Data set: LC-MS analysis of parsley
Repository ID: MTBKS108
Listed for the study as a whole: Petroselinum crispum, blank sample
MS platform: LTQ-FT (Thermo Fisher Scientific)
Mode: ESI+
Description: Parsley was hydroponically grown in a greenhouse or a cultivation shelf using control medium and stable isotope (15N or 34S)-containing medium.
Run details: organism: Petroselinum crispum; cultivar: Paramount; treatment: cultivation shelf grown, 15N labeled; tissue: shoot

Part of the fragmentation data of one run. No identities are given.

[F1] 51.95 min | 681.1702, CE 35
Product m/z	286.1896	301.1311	463.2092	505.1936	549.1518	595.2535	663.2761
INTENSITY	97	999	43	34	546	68	37

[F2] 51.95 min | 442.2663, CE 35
Product m/z	132.1253	204.0831	229.2154	251.1116	318.0437	326.9182	344.2379	352.8636	368.0102	368.9235	372.3915	385.9648	398.2337	419.2726	424.4529	425.2464	427.1369
INTENSITY	301	447	442	477	266	267	267	442	337	999	477	477	337	583	776	794	980

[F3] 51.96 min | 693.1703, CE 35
Product m/z	271.0362	445.3113	519.1308	607.2172	661.3538
INTENSITY	999	40	245	33	51

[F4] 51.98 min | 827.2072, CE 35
Product m/z	271.0883	291.1397	433.1501	519.1943	579.2168	651.1716	741.0379	809.2298
INTENSITY	547	45	66	999	45	39	32	33

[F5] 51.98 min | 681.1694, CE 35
Product m/z	286.0796	301.1387	463.1516	549.1166	595.2296	663.3553
INTENSITY	86	999	39	498	59	32

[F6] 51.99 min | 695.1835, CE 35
Product m/z	299.0894	300.1538	301.1666	315.1526	316.1296	317.2290	478.1202	520.1801	521.2407	563.1430	564.1783	565.1813	610.1997	611.2086	665.3248	678.2401	679.2411
INTENSITY	67	81	34	999	907	372	45	34	35	132	546	406	90	83	31	32	54

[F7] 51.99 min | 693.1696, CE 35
Product m/z	271.0730	445.2728	519.2164	607.0880	661.2434	675.3080
INTENSITY	999	48	324	34	47	51

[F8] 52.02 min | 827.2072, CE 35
Product m/z	271.1109	291.1336	433.1789	519.1901	579.2476	651.1481	809.0347
INTENSITY	518	42	79	999	58	33	31

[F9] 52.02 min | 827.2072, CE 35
Product m/z	271.0626	291.0987	433.1094	519.1630	520.1401	579.2001	651.2319
INTENSITY	473	38	63	999	46	49	40

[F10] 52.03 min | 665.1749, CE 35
Product m/z	271.0649	533.1279	633.2798
INTENSITY	999	660	76

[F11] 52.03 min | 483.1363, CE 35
Product m/z	199.0231	270.7108	272.1962	283.1845	289.0832	320.0502	335.0488	337.0055	347.1007	397.1175	405.2251	421.2545	423.0189	425.1051	426.8900	437.3613	439.2802	447.0489	453.2328	465.2572	466.5723	468.5298
INTENSITY	39	36	49	36	39	31	36	33	46	139	42	59	73	33	48	144	875	179	51	999	54	36

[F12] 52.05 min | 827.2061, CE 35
Product m/z	271.0604	291.1163	433.1204	519.1462	579.2466	651.1635
INTENSITY	579	48	64	999	59	39

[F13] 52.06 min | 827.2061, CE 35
Product m/z	271.1080	291.1144	433.1779	519.1753	579.1669	651.2316
INTENSITY	474	42	67	999	48	31

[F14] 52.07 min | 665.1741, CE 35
Product m/z	271.1090	533.1470	632.4424	633.3917
INTENSITY	999	681	38	98

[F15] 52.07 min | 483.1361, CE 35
Product m/z	276.2031	303.1562	308.2646	321.2126	321.9767	360.9667	375.3173	379.1109	397.0996	421.4321	437.4358	438.9768	446.4508	447.2486	464.4022	465.2400	474.5352
INTENSITY	42	33	58	33	33	31	57	51	110	33	101	310	59	31	72	999	49

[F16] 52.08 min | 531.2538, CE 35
Product m/z	261.2798	283.1663	383.3779	391.1339	473.2690	485.1151	500.2038	513.3557
INTENSITY	85	34	55	47	640	65	32	999

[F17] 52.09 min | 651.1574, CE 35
Product m/z	271.1396	433.2350	475.2824	519.1324	565.1398
INTENSITY	999	53	37	639	64

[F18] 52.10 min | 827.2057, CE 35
Product m/z	271.0953	291.1395	433.1284	519.2008	520.2468	579.2250
INTENSITY	444	40	57	999	39	49

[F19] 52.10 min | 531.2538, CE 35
Product m/z	261.2275	283.0184	391.4307	401.1732	467.3113	473.3693	513.3149
INTENSITY	237	39	35	39	36	686	999

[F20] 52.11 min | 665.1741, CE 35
Product m/z	271.0647	533.1199	632.4975	633.3833
INTENSITY	999	636	34	145

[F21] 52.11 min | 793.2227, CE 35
Product m/z	271.0854	433.1891	475.2029	519.1254	545.3273
INTENSITY	783	103	44	999	52

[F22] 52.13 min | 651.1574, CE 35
Product m/z	271.1121	433.2223	475.1672	519.1602	565.1495
INTENSITY	999	49	38	627	56

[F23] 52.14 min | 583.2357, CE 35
Product m/z	253.1561	313.2220	359.1219	443.0665	460.4808	461.2273	481.2856	499.3203	519.3170	547.2128	564.3594	565.2714
INTENSITY	98	72	754	583	40	290	113	48	33	108	132	999

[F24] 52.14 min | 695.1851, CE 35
Product m/z	299.2002	315.1481	477.1107	519.1667	563.2263	609.2737
INTENSITY	63	999	40	38	476	63

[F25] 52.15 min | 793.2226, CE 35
Product m/z	271.0803	433.1529	519.1155	545.1899
INTENSITY	800	94	999	52

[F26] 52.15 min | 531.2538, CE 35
Product m/z	233.2246	241.1464	261.2815	383.2435	391.3447	401.1266	467.1144	473.2974	481.6786	485.2106	487.3638	513.3392
INTENSITY	42	30	207	75	60	38	68	658	42	33	93	999

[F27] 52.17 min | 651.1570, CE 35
Product m/z	271.1169	433.1475	475.2345	519.1392	565.1249
INTENSITY	999	50	33	632	61

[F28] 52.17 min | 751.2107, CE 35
Product m/z	233.0792	271.0844	301.1370	433.0914	503.3135	519.1269	665.1252
INTENSITY	44	824	36	75	73	999	40

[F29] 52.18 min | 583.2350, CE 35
Product m/z	253.1916	313.2318	359.1030	442.2609	443.1567	460.6522	461.3392	481.3134	499.2132	519.3643	547.0623	564.4244	565.2624
INTENSITY	120	69	821	49	573	53	300	120	41	34	145	173	999

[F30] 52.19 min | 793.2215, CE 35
Product m/z	271.1013	433.0656	519.1577	545.2484	707.2432
INTENSITY	787	98	999	62	33
